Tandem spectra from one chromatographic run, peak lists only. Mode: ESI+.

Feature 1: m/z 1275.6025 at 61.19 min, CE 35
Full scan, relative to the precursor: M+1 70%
MZ, INTENSITY
546.790, 37
1247.605, 100
1248.233, 43

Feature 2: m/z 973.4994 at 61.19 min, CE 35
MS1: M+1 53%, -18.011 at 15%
MZ, INTENSITY
366.018, 5
394.344, 9
417.274, 8
437.267, 55
439.425, 12
453.303, 12
454.786, 8
455.403, 12
595.315, 28
610.612, 7
613.348, 100
630.889, 28
635.211, 19
811.173, 32
945.344, 32
958.826, 27

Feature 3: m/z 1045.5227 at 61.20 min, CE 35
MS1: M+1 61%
MZ, INTENSITY
549.030, 31
582.540, 26
739.216, 31
799.384, 46
941.439, 19
1001.879, 66
1003.002, 100
1021.126, 21

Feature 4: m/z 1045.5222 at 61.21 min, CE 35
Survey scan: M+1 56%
MZ, INTENSITY
876.367, 8
888.203, 35
936.538, 36
967.426, 13
982.854, 98
988.254, 51
1001.667, 54
1018.442, 100
1031.564, 20

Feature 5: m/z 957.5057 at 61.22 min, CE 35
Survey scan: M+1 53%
MZ, INTENSITY
443.291, 25
485.070, 29
503.698, 18
567.513, 20
615.283, 41
631.793, 35
633.142, 33
673.962, 32
745.356, 88
783.185, 17
797.398, 100
831.775, 27
899.673, 23
923.575, 74
941.390, 47

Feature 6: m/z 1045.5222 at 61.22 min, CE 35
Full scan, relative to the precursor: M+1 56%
MZ, INTENSITY
383.301, 61
417.454, 100
581.255, 54
644.679, 22
703.186, 87
739.016, 95
911.983, 47
962.271, 53

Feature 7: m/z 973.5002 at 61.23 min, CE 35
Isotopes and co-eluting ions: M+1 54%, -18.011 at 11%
MZ, INTENSITY
314.906, 20
365.118, 11
419.423, 11
437.261, 55
455.430, 27
471.331, 6
613.194, 100
630.899, 50
806.107, 7
811.554, 38
833.509, 45
924.013, 4
931.658, 23
937.664, 9
949.358, 34

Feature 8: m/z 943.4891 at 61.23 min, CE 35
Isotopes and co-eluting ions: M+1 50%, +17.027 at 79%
MZ, INTENSITY
313.339, 41
576.985, 48
581.342, 100

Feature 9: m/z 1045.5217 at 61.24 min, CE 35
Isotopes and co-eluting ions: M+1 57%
MZ, INTENSITY
525.469, 21
580.549, 21
616.143, 62
983.650, 42
1000.172, 64
1010.335, 100

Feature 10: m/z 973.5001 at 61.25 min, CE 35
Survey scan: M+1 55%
MZ, INTENSITY
283.124, 25
437.245, 49
455.333, 75
473.049, 7
595.524, 7
612.229, 5
613.403, 100
631.384, 5
649.048, 8
686.893, 10
723.571, 15
795.490, 4
796.745, 5
811.180, 75
889.571, 67
896.995, 23
919.181, 16
940.318, 14
951.710, 13
954.931, 4

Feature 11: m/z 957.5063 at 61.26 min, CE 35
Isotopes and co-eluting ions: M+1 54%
MZ, INTENSITY
347.431, 34
654.273, 10
676.184, 16
677.904, 11
724.761, 23
783.009, 22
797.633, 41
798.714, 7
881.124, 100
899.689, 6
900.591, 44
941.053, 5

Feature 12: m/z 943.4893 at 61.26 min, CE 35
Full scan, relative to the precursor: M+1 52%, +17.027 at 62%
MZ, INTENSITY
273.909, 21
763.828, 34
773.573, 100
811.919, 10
883.547, 55
884.477, 15
911.786, 25

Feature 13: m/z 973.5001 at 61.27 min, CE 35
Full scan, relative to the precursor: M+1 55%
MZ, INTENSITY
455.483, 4
499.269, 13
613.152, 91
614.357, 17
630.819, 96
699.135, 7
718.298, 11
724.228, 49
798.412, 7
898.642, 59
953.563, 100

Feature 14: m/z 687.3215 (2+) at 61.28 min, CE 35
MZ, INTENSITY
198.360, 15
228.888, 20
289.007, 50
310.050, 31
493.343, 41
516.084, 41
537.214, 13
545.674, 17
567.734, 14
589.865, 40
595.557, 21
599.324, 25
614.065, 84
627.216, 29
633.184, 18
634.202, 69
651.175, 54
655.580, 46
663.560, 96
669.013, 52
758.058, 23
865.624, 22
870.626, 57
937.968, 100
1062.934, 13
1065.264, 37
1083.794, 15
1164.631, 14

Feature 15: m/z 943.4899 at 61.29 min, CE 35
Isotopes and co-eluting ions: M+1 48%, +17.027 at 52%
MZ, INTENSITY
453.327, 37
603.447, 32
808.373, 9
812.889, 97
883.590, 86
911.304, 100
925.215, 33

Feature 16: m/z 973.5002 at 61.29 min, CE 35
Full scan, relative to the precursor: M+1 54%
MZ, INTENSITY
402.435, 14
437.228, 18
438.437, 16
439.759, 25
447.850, 32
455.307, 56
489.825, 19
499.322, 9
578.305, 18
583.302, 13
596.618, 12
613.060, 52
613.735, 100
614.472, 17
629.683, 11
631.396, 22
632.127, 19
636.104, 6
792.505, 13
800.534, 16
811.371, 58
812.266, 13
847.420, 33
857.368, 5
865.810, 23
887.750, 13
903.795, 7

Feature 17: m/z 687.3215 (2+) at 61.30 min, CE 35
MZ, INTENSITY
223.087, 13
288.034, 3
288.891, 6
405.967, 11
427.154, 8
436.240, 9
437.578, 10
456.951, 6
499.901, 8
511.315, 4
515.174, 19
524.123, 36
543.131, 7
565.494, 7
586.216, 4
596.651, 12
601.081, 7
606.161, 2
614.214, 100
655.341, 5
669.078, 5
777.234, 7
889.208, 46
923.199, 6
938.744, 15
1065.190, 37
1084.178, 3
1085.111, 23

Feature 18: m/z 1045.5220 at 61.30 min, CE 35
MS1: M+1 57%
MZ, INTENSITY
423.286, 27
961.779, 63
1009.514, 100
1011.261, 83
1029.406, 40

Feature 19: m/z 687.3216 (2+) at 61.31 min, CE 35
MZ, INTENSITY
255.123, 11
304.521, 10
308.964, 15
436.038, 10
459.521, 8
514.231, 9
523.580, 56
525.446, 14
559.348, 27
569.760, 32
571.454, 10
610.779, 14
614.375, 12
655.132, 100
668.578, 13
669.313, 9
745.461, 14
774.978, 18
888.860, 39
927.517, 9
938.262, 17
939.213, 74
959.226, 10
967.722, 14
978.008, 8
1065.277, 23
1083.738, 27
1085.121, 24

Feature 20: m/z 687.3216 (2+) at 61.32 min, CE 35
MZ, INTENSITY
255.034, 8
288.956, 7
418.766, 4
427.174, 5
436.150, 26
437.556, 6
452.719, 5
509.317, 9
524.035, 26
532.823, 4
542.889, 7
547.547, 6
597.224, 7
614.089, 100
654.006, 5
655.835, 12
670.640, 5
745.393, 6
816.285, 5
867.349, 5
870.973, 12
889.291, 52
939.293, 19
1035.144, 13
1064.748, 13
1065.350, 38
1071.325, 5
1084.985, 33

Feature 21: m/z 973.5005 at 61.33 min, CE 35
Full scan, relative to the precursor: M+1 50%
MZ, INTENSITY
417.056, 65
438.159, 60
455.251, 100
456.653, 34
686.161, 38

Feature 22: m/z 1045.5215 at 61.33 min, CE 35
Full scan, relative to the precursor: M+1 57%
MZ, INTENSITY
539.534, 100
865.603, 96

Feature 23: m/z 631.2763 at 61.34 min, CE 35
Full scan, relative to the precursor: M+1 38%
MZ, INTENSITY
599.250, 100

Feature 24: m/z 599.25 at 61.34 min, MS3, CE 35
MZ, INTENSITY
261.270, 3
269.164, 5
283.199, 10
285.054, 4
287.146, 11
313.187, 20
440.334, 4
458.234, 60
459.245, 12
460.294, 4
474.313, 2
555.341, 9
557.277, 7
563.324, 2
581.330, 100

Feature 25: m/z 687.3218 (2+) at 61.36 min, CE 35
MZ, INTENSITY
270.920, 32
286.932, 33
289.020, 35
327.838, 19
435.818, 90
436.742, 20
470.236, 26
488.223, 23
504.355, 24
524.108, 27
543.772, 27
584.999, 68
605.786, 30
613.664, 24
614.442, 36
650.675, 54
655.312, 64
775.979, 26
795.217, 32
889.313, 54
938.722, 100
958.744, 40
1064.022, 19
1065.215, 52
1084.083, 47
1085.007, 76
1222.663, 20
1336.557, 66

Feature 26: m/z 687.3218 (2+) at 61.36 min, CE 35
MZ, INTENSITY
415.048, 5
427.271, 12
436.242, 17
506.219, 4
509.219, 11
517.944, 7
524.003, 50
527.650, 6
565.259, 9
578.803, 4
583.718, 4
614.132, 100
651.336, 5
655.263, 14
656.113, 5
669.184, 4
723.309, 7
759.298, 6
853.086, 5
870.873, 22
871.475, 11
889.090, 90
929.222, 4
939.128, 51
1046.431, 7
1065.163, 54
1084.691, 25
1085.518, 11

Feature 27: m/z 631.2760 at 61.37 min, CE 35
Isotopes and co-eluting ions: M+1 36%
MZ, INTENSITY
599.316, 100

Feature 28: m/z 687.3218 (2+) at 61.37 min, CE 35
MZ, INTENSITY
288.958, 13
350.484, 21
369.332, 23
398.539, 19
456.473, 22
478.497, 43
516.365, 29
517.970, 89
523.833, 44
525.135, 18
538.758, 47
566.388, 22
613.803, 70
614.825, 100
615.495, 18
813.681, 33
889.566, 15
890.208, 32
909.253, 22
939.590, 84
940.325, 64
953.833, 30
1047.393, 78
1066.146, 59
1085.449, 58
1086.163, 36
1370.819, 19

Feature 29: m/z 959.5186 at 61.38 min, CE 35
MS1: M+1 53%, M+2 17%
MZ, INTENSITY
422.347, 65
568.394, 26
616.773, 9
705.844, 27
720.005, 100
738.522, 11
776.462, 20
798.766, 23
860.912, 34
936.408, 86
942.773, 26

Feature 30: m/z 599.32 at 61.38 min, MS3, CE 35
MZ, INTENSITY
261.232, 2
269.153, 6
283.278, 8
287.182, 10
313.137, 15
321.265, 2
365.019, 2
446.362, 2
458.207, 52
459.367, 14
460.303, 2
474.332, 6
555.372, 10
557.223, 6
581.337, 100

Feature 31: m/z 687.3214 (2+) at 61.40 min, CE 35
MZ, INTENSITY
345.884, 16
417.223, 13
427.093, 15
436.614, 18
455.919, 18
507.354, 14
524.448, 56
529.447, 14
533.279, 36
584.034, 17
589.405, 13
606.018, 14
614.542, 100
630.188, 11
632.873, 11
640.678, 11
641.701, 20
651.385, 22
669.438, 15
714.144, 16
811.114, 27
861.141, 18
890.195, 14
940.112, 45
1065.021, 14
1066.307, 24
1085.565, 20
1086.303, 18

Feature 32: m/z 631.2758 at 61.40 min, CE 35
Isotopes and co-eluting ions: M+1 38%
MZ, INTENSITY
599.226, 100
613.306, 4

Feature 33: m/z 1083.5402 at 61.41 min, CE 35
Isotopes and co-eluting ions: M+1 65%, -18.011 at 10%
MZ, INTENSITY
446.166, 7
477.277, 6
507.338, 13
539.534, 11
613.483, 14
701.546, 7
729.620, 10
784.905, 14
990.137, 100
997.481, 5
1040.005, 14
1067.588, 37

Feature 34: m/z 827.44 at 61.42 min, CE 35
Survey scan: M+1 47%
MZ, INTENSITY
385.364, 7
395.202, 15
413.485, 4
425.390, 8
453.261, 95
471.206, 100
478.380, 4
489.073, 5
542.906, 3
559.944, 7
569.667, 14
593.259, 14
611.141, 35
629.254, 31
645.926, 3
647.122, 4

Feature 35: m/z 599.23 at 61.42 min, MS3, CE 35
MZ, INTENSITY
269.177, 4
283.218, 7
285.136, 3
287.125, 10
313.101, 15
440.330, 4
446.425, 3
458.218, 52
459.260, 11
460.378, 3
474.154, 6
555.359, 11
557.231, 9
571.232, 3
581.311, 100

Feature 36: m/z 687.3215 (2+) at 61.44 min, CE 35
MZ, INTENSITY
274.331, 13
385.027, 15
391.390, 16
435.776, 16
436.840, 50
510.131, 19
518.271, 15
527.220, 12
533.045, 13
550.316, 18
551.643, 19
566.664, 33
606.363, 41
614.585, 89
615.793, 60
655.221, 42
656.395, 16
669.080, 14
678.293, 40
689.784, 18
812.717, 27
889.333, 12
890.063, 33
940.151, 15
1036.321, 13
1065.092, 29
1066.303, 100
1085.807, 13

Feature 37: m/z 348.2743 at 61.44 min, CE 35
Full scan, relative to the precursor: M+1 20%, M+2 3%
MZ, INTENSITY
154.972, 14
172.890, 100
195.008, 3
212.969, 84
277.307, 2
295.134, 48
308.691, 2
312.999, 52
330.139, 11
331.087, 7

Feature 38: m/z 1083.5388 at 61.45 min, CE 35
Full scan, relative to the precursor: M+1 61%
MZ, INTENSITY
421.798, 12
477.492, 19
521.265, 19
686.125, 14
714.134, 8
753.619, 4
908.064, 26
925.573, 17
979.762, 4
986.284, 32
990.124, 100
991.699, 14
992.568, 9
993.904, 6
997.408, 9
1037.649, 18
1039.420, 33
1040.034, 5
1046.940, 7
1061.870, 37
1062.845, 10
1069.534, 58

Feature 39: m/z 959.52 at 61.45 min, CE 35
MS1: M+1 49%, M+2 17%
MZ, INTENSITY
432.949, 63
652.391, 42
780.460, 62
813.138, 84
914.545, 100
939.714, 29
942.116, 76

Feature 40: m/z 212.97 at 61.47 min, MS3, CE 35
MZ, INTENSITY
195.043, 100

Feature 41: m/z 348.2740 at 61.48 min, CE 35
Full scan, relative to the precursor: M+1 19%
MZ, INTENSITY
154.908, 11
172.849, 86
190.147, 7
194.972, 11
198.897, 3
212.965, 100
277.096, 4
295.077, 61
312.952, 81
317.136, 3
330.094, 9

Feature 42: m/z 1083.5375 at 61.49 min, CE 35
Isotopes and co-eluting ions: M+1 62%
MZ, INTENSITY
715.136, 100
1039.639, 73
1065.529, 96

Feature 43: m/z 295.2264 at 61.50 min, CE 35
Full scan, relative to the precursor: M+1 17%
MZ, INTENSITY
259.225, 4
277.212, 100

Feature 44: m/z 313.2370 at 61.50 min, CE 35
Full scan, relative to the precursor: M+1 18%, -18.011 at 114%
MZ, INTENSITY
277.255, 5
295.179, 100

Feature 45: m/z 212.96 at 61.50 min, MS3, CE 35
MZ, INTENSITY
194.920, 100

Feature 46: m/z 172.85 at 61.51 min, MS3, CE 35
MZ, INTENSITY
154.871, 100

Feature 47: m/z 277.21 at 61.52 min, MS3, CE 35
MZ, INTENSITY
107.062, 8
120.918, 15
135.044, 29
147.017, 9
149.106, 39
151.035, 6
159.145, 11
161.019, 16
162.992, 21
165.098, 30
167.134, 6
171.059, 12
175.131, 16
179.131, 16
181.116, 8
185.002, 7
193.177, 15
195.228, 7
199.222, 7
207.180, 25
213.178, 8
217.131, 14
221.148, 26
231.237, 21
235.196, 15
241.227, 61
249.282, 7
259.215, 100

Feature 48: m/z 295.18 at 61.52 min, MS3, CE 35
MZ, INTENSITY
132.963, 3
165.202, 3
167.054, 3
192.886, 6
259.302, 6
277.260, 100

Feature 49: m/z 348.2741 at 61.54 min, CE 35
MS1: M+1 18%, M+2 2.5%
MZ, INTENSITY
155.052, 15
172.925, 90
189.993, 3
195.198, 9
212.921, 100
295.224, 67
313.176, 36
330.189, 10
331.005, 6

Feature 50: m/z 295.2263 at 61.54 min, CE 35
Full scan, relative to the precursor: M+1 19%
MZ, INTENSITY
259.277, 5
277.283, 100

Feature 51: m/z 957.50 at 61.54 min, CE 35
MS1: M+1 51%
MZ, INTENSITY
421.362, 33
437.462, 100
439.457, 76
781.578, 22
787.662, 36

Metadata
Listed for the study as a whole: food metagenome, blank sample
Acquired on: LTQ-FT (Thermo Fisher Scientific)
Sample: organism: food metagenome; food: Tofu
Project: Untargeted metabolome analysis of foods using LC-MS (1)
